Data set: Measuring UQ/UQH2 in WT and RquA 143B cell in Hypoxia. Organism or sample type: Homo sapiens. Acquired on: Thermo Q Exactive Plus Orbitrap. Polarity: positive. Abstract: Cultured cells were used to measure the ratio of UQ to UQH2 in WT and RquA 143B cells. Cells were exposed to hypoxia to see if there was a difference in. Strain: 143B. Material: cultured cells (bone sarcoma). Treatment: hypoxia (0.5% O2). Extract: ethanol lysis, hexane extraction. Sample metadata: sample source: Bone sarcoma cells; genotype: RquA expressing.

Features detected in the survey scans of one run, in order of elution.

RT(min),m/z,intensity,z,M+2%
2.42,843.732,6.0e4,-,-
2.42,843.715,4.5e4,-,-
2.43,868.683,5.5e4,-,-
2.43,886.523,3.8e4,-,-
2.43,664.544,4.7e4,-,-
2.43,787.372,3.8e4,-,-
2.43,746.325,3.4e4,-,-
2.44,738.543,3.6e4,-,-
2.44,863.642,9.3e4,-,-
2.44,714.542,4.8e4,-,-
2.44,801.669,1.3e5,-,-
2.44,787.302,4.1e4,-,-
2.44,780.058,3.4e4,-,-
2.45,613.616,8.8e4,-,-
2.45,788.380,6.1e4,-,-
2.45,886.539,3.5e4,-,-
2.45,731.578,9.2e4,-,-
2.45,849.662,6.2e4,-,-
2.45,846.643,5.9e4,-,-
2.45,761.877,3.6e4,-,-
2.46,801.679,1.1e5,-,-
2.46,835.596,7.6e4,-,-
2.46,841.704,6.1e4,-,-
2.47,694.565,3.6e4,-,-
2.47,604.617,3.6e4,-,-
2.47,613.623,7.3e4,-,-
2.47,843.716,5.0e4,-,-
2.48,846.652,7.3e4,-,-
2.48,606.554,5.2e4,-,-
2.48,801.662,1.2e5,-,-
2.48,625.513,3.8e4,-,-
2.48,861.509,3.5e4,-,-
2.48,751.548,3.9e4,-,-
2.48,746.331,3.6e4,-,-
2.49,606.554,5.4e4,-,-
2.50,765.610,6.2e4,-,-
2.50,830.686,3.5e4,-,-
2.50,888.558,5.4e4,-,-
2.50,847.642,4.1e4,-,-
2.51,860.512,4.6e4,-,-
2.51,841.698,6.6e4,-,-
2.51,890.668,3.5e4,-,-
2.51,741.557,5.4e4,-,-
2.51,664.532,4.8e4,-,-
2.52,920.708,3.9e4,-,-
2.52,890.677,3.5e4,-,-
2.53,606.540,6.7e4,-,-
2.53,829.556,4.7e4,-,-
2.53,645.548,4.2e4,-,-
2.53,760.876,9.2e4,-,-
2.53,835.606,7.2e4,-,-
2.53,842.694,8.4e4,-,-
2.53,827.688,8.2e4,-,-
2.53,855.567,5.5e4,-,-
2.53,619.504,3.4e4,-,-
2.53,743.577,8.6e4,-,-
2.53,868.678,6.1e4,-,-
2.53,787.301,4.9e4,-,-
2.54,828.529,7.9e4,-,-
2.54,854.550,7.8e4,-,-
2.54,830.561,5.8e4,-,-
2.54,849.662,7.6e4,-,-
2.55,601.520,7.5e4,-,-
2.55,647.455,7.6e4,-,-
2.55,680.484,4.2e4,-,-
2.55,740.556,1.1e5,-,-
2.55,805.545,9.4e4,-,-
2.55,781.579,7.6e4,-,-
2.55,694.566,3.8e4,-,-
2.55,761.482,1.3e5,-,-
2.55,842.683,9.8e4,-,-
2.55,846.645,9.0e4,-,-
2.55,828.552,7.1e4,-,-
2.55,616.636,6.4e4,-,-
2.55,892.681,5.7e4,-,-
2.55,859.598,5.6e4,-,-
2.55,606.553,5.2e4,-,-
2.55,600.610,4.1e4,-,-
2.55,802.067,4.0e4,-,-
2.55,835.608,7.7e4,-,-
2.55,787.303,4.9e4,-,-
2.55,872.706,4.0e4,-,-
2.56,611.541,5.6e4,-,-
2.56,804.542,1.3e5,-,-
2.56,767.564,1.2e5,-,-
2.56,731.575,1.1e5,-,-
2.56,858.606,9.2e4,-,-
2.56,805.563,5.0e4,-,-
2.56,897.713,3.7e4,-,-
2.56,893.684,3.6e4,-,-
2.56,869.686,3.5e4,-,-
2.56,793.076,3.5e4,-,-
2.56,765.600,6.6e4,-,-
2.56,843.716,5.0e4,-,-
2.56,889.561,4.2e4,-,-
2.57,664.533,4.5e4,-,-
2.57,829.686,6.9e4,-,-
2.58,842.678,9.2e4,-,-
2.58,765.603,7.5e4,-,-
2.58,847.644,4.5e4,-,-
2.58,615.628,1.5e5,-,-
2.58,780.054,3.5e4,-,-
2.58,766.052,3.4e4,-,-
2.58,678.515,7.5e4,-,-
2.58,906.601,4.3e4,-,-
2.58,760.361,1.5e5,-,-
2.58,786.368,9.8e4,-,-
2.59,830.562,4.5e4,-,-
2.59,905.596,4.2e4,-,-
2.59,802.066,3.4e4,-,-
2.59,854.566,5.4e4,-,-
2.59,843.717,4.8e4,-,-
2.60,610.591,6.6e4,-,-
2.60,633.641,3.6e4,-,-
2.60,731.584,8.0e4,-,-
2.60,886.531,5.0e4,-,-
2.60,794.073,4.6e4,-,-
2.60,876.551,3.8e4,-,-
2.60,869.687,3.5e4,-,-
2.61,788.497,6.5e4,-,-
2.61,827.688,8.9e4,-,-
2.61,707.444,8.7e4,-,-
2.62,906.597,3.8e4,-,-
2.62,786.122,3.4e4,-,-
2.62,849.672,6.0e4,-,-
2.62,786.368,1.1e5,-,-
2.62,889.561,4.4e4,-,-
2.62,884.599,4.2e4,-,-
2.63,890.680,4.3e4,-,-
2.63,761.039,4.2e4,-,-
2.63,843.735,6.1e4,-,-
2.63,741.556,5.3e4,-,-
2.63,780.056,4.1e4,-,-
2.63,710.551,4.6e4,-,-
2.63,920.707,4.4e4,-,-
2.63,611.541,5.4e4,-,-
2.63,888.558,5.9e4,-,-
2.63,761.216,3.7e4,-,-
2.64,801.671,1.4e5,-,-
2.64,752.452,3.6e4,-,-
2.64,727.543,3.4e4,-,-
2.64,664.536,5.0e4,-,-
2.64,794.073,3.5e4,-,-
2.64,846.646,7.5e4,-,-
2.64,854.564,5.3e4,-,-
2.64,673.542,3.9e4,-,-
2.64,706.797,8.0e4,-,-
2.64,606.554,5.1e4,-,-
2.64,860.513,5.0e4,-,-
2.65,849.657,5.8e4,-,-
2.65,672.540,8.1e4,-,-
2.65,886.533,4.9e4,-,-
2.65,738.539,3.8e4,-,-
2.65,706.211,3.8e4,-,-
2.66,835.607,7.3e4,-,-
2.66,842.683,9.3e4,-,-
2.66,807.083,4.1e4,-,-
2.66,706.284,1.1e5,-,-
2.66,664.449,8.5e4,-,-
2.66,788.312,7.9e4,-,-
2.66,805.545,6.9e4,-,-
2.66,680.486,3.9e4,-,-
2.66,841.721,8.1e4,-,-
2.66,843.715,5.1e4,-,-
2.66,787.302,4.4e4,-,-
2.66,872.549,3.7e4,-,-
2.66,767.051,3.4e4,-,-
2.66,844.537,4.5e4,-,-
2.67,781.579,7.8e4,-,-
2.67,804.675,5.3e4,-,-
2.67,654.545,4.8e4,-,-
2.67,761.038,3.6e4,-,-
2.67,717.563,4.3e4,-,-
2.67,788.053,3.9e4,-,-
2.67,876.552,4.1e4,-,-
2.67,872.707,3.7e4,-,-
2.67,841.708,6.4e4,-,-
2.67,886.527,4.5e4,-,-
2.68,830.561,4.6e4,-,-
2.68,787.300,4.5e4,-,-
2.68,886.539,4.1e4,-,-
2.68,765.613,6.5e4,-,-
2.68,725.529,5.1e4,-,-
2.68,905.595,5.0e4,-,-
2.68,751.546,3.8e4,-,-
2.68,891.689,3.6e4,-,-
2.68,858.608,6.7e4,-,-
2.68,843.732,6.5e4,-,-
2.69,906.597,4.4e4,-,-
2.69,706.336,1.1e5,-,-
2.69,829.689,7.1e4,-,-
2.69,841.697,6.7e4,-,-
2.69,892.681,5.2e4,-,-
2.69,828.550,4.9e4,-,-
2.69,805.559,5.9e4,-,-
2.69,615.627,1.3e5,-,-
2.69,868.678,6.5e4,-,-
2.69,606.551,5.7e4,-,-
2.69,694.567,4.2e4,-,-
2.70,794.071,3.4e4,-,-
